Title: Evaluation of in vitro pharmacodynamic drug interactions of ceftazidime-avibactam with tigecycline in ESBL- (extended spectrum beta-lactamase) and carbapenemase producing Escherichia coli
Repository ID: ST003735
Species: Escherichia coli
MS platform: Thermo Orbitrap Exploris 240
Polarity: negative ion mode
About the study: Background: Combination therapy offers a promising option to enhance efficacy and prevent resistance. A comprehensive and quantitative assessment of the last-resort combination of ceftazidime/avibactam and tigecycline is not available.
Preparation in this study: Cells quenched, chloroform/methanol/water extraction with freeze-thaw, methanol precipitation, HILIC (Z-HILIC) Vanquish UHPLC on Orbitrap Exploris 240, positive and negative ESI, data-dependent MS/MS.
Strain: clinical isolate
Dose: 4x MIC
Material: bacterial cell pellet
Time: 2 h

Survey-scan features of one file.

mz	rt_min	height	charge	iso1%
231.135	5.22	9.2e4	-	-
219.108	5.23	7.7e5	-	-
156.991	5.23	4.1e5	-	-
221.801	5.23	1.6e5	-	-
357.208	5.23	1.0e5	-	-
313.931	5.23	7.8e4	-	-
235.082	5.24	2.7e5	-	-
343.166	5.24	2.1e5	-	-
306.155	5.24	7.5e4	-	-
222.082	5.25	2.0e5	-	-
212.091	5.25	1.9e5	-	-
313.173	5.25	1.5e5	-	-
137.108	5.25	1.2e5	-	-
272.969	5.25	1.2e5	-	-
233.093	5.25	9.6e4	-	-
137.127	5.25	9.5e4	-	-
136.101	5.26	8.2e5	-	-
164.058	5.27	8.9e4	-	-
61.018	5.33	2.2e6	-	-
132.868	5.35	5.4e5	-	-
132.868	5.38	5.4e5	-	-
89.025	5.38	2.8e5	1	6
176.826	5.39	9.5e4	-	-
132.868	5.40	5.2e5	-	-
209.949	5.40	1.9e5	-	-
146.966	5.44	2.2e6	-	-
61.018	5.44	2.1e6	-	-
180.924	5.44	1.5e5	-	-
201.848	5.46	1.7e5	-	-
197.852	5.47	1.0e6	1	7
338.093	5.47	9.2e4	-	-
168.836	5.48	1.0e6	-	-
130.088	5.48	9.8e5	-	-
195.855	5.48	8.6e5	-	-
172.830	5.48	7.4e5	1	11
89.025	5.49	2.9e5	-	-
60.019	5.49	1.0e5	-	-
242.079	5.49	7.1e4	-	-
199.851	5.50	1.7e5	-	-
201.026	5.51	1.7e6	-	-
274.093	5.51	1.2e6	1	12
337.089	5.51	8.3e5	-	-
227.140	5.51	4.7e5	1	14
61.018	5.53	2.1e6	-	-
179.038	5.53	8.7e4	-	-
136.101	5.56	3.8e5	-	-
130.088	5.58	1.4e6	-	-
168.836	5.58	7.8e5	-	-
179.038	5.61	1.1e5	-	-
201.026	5.63	1.9e6	-	-
156.991	5.63	5.1e5	-	-
61.018	5.64	2.1e6	-	-
168.836	5.64	1.0e6	-	-
136.101	5.66	7.2e5	-	-
111.020	5.66	3.7e5	-	-
131.091	5.66	1.4e5	-	-
270.972	5.66	1.1e5	-	-
155.010	5.67	4.1e5	1	6
219.108	5.68	6.6e5	-	-
279.116	5.68	2.9e5	1	10
295.094	5.68	1.6e5	-	-
343.166	5.68	1.5e5	1	10
136.108	5.68	1.4e5	-	-
272.969	5.68	1.3e5	1	15
313.173	5.68	1.0e5	-	-
136.101	5.69	8.2e5	-	-
297.198	5.69	1.8e5	-	-
357.208	5.69	1.1e5	1	16
61.018	5.70	2.2e6	-	-
235.082	5.70	2.9e5	-	-
239.988	5.70	1.8e5	-	-
168.836	5.72	9.7e5	-	-
174.827	5.72	1.4e5	-	-
176.826	5.72	1.2e5	-	-
137.108	5.72	9.7e4	-	-
170.833	5.73	1.5e6	1	5
176.826	5.75	8.0e4	-	-
162.940	5.77	7.6e4	-	-
61.018	5.78	2.1e6	-	-
154.058	5.81	2.8e5	-	-
61.987	5.82	1.0e5	-	-
182.922	5.82	7.1e4	-	-
73.030	5.83	5.4e5	-	-
297.071	5.84	8.4e4	-	-
132.868	5.85	5.7e5	-	-
154.058	5.85	3.6e5	-	-
141.017	5.86	2.2e6	-	-
156.991	5.86	6.4e5	-	-
240.970	5.86	2.7e5	-	-
136.863	5.86	1.6e5	-	-
233.078	5.89	2.1e6	1	8
143.046	5.89	6.3e5	-	-
527.261	5.90	9.3e4	1	36
236.971	5.90	8.5e4	-	-
73.030	5.91	5.1e5	-	-
388.144	5.91	2.3e5	1	14
354.080	5.91	8.0e4	-	-
323.110	5.91	7.8e4	1	21
155.874	5.91	7.2e4	-	-
283.029	5.93	9.8e4	-	-
244.965	5.94	1.1e5	1	9
201.026	5.95	2.2e6	1	6
180.924	5.95	2.3e5	-	-
182.922	5.96	9.7e4	-	-
102.056	5.97	1.1e5	-	-
227.104	5.97	8.7e4	1	10
213.125	5.98	1.2e5	-	-
132.868	5.99	6.5e5	-	-
176.093	6.00	1.1e6	1	7
179.038	6.01	8.1e4	1	13
61.018	6.03	2.2e6	-	-
202.026	6.03	2.4e5	-	-
187.109	6.03	1.9e5	1	10
217.120	6.03	1.4e5	1	13
61.018	6.05	2.0e6	-	-
170.833	6.05	2.2e5	-	-
234.976	6.05	2.0e5	-	-
106.041	6.05	2.0e5	-	-
146.966	6.06	1.6e6	-	-
154.058	6.06	1.2e6	-	-
179.038	6.07	8.3e4	-	-
78.919	6.08	1.2e5	-	-
176.826	6.08	1.1e5	-	-
170.833	6.09	2.0e6	-	-
141.017	6.09	1.9e6	-	-
168.836	6.10	1.3e6	-	-
235.974	6.10	3.4e5	-	-
148.044	6.10	1.6e5	-	-
201.848	6.10	1.3e5	-	-
80.917	6.12	3.9e5	-	-
176.826	6.12	1.4e5	-	-
167.852	6.12	1.1e5	-	-
137.105	6.13	1.5e6	-	-
218.778	6.13	8.0e5	-	-
241.802	6.13	6.2e5	1	6
239.805	6.13	4.4e5	-	-
245.798	6.13	1.8e5	-	-
212.786	6.14	1.4e6	-	-
220.767	6.14	2.7e5	-	-
260.731	6.16	1.5e6	1	6
258.733	6.16	1.4e6	-	-
256.735	6.16	5.0e5	-	-
304.681	6.16	3.1e5	1	8
264.726	6.16	2.9e5	-	-
302.683	6.16	2.4e5	-	-
285.752	6.16	1.8e5	-	-
287.750	6.16	1.5e5	-	-
169.850	6.16	1.5e5	-	-
308.676	6.16	9.7e4	-	-
218.007	6.16	9.4e4	-	-
61.018	6.17	2.2e6	-	-
222.765	6.17	6.8e5	-	-
80.917	6.17	5.4e5	-	-
78.919	6.17	5.0e5	-	-
224.763	6.17	4.8e5	-	-
220.777	6.17	3.1e5	-	-
226.761	6.17	1.2e5	-	-
379.819	6.17	1.0e5	-	-
377.822	6.17	8.1e4	-	-
219.779	6.17	7.6e4	-	-
178.816	6.18	7.8e5	-	-
176.818	6.18	5.3e5	-	-
331.874	6.18	1.8e5	-	-
163.897	6.18	1.2e5	-	-
165.895	6.18	1.1e5	-	-
89.025	6.19	5.4e5	-	-
180.813	6.19	2.9e5	-	-
333.872	6.19	2.9e5	1	7
337.868	6.19	9.5e4	-	-
282.085	6.21	2.2e6	1	10
156.054	6.21	3.1e5	-	-
136.863	6.21	9.0e4	-	-
174.829	6.22	5.3e5	-	-
172.832	6.22	3.2e5	-	-
345.081	6.23	1.8e5	1	17
239.035	6.24	3.3e5	-	-
356.172	6.24	1.7e5	1	27
153.061	6.24	1.4e5	-	-
187.010	6.24	1.1e5	-	-
255.009	6.24	8.0e4	-	-
148.044	6.25	7.8e5	-	-
252.035	6.25	2.1e5	-	-
293.917	6.25	1.7e5	-	-
171.834	6.25	1.7e5	-	-
105.051	6.25	9.4e4	-	-
278.001	6.25	9.2e4	-	-
391.114	6.25	7.6e4	1	18
168.836	6.26	2.1e6	-	-
289.922	6.26	9.6e5	1	8
287.925	6.26	7.3e5	-	-
156.054	6.26	4.3e5	-	-
153.054	6.26	4.2e5	-	-
296.069	6.26	2.0e5	-	-
312.047	6.26	1.4e5	-	-
235.954	6.26	9.2e4	-	-
236.061	6.27	4.9e5	-	-
331.105	6.27	2.2e5	-	-
179.038	6.27	1.1e5	-	-
212.016	6.27	1.1e5	-	-
346.027	6.27	1.0e5	-	-
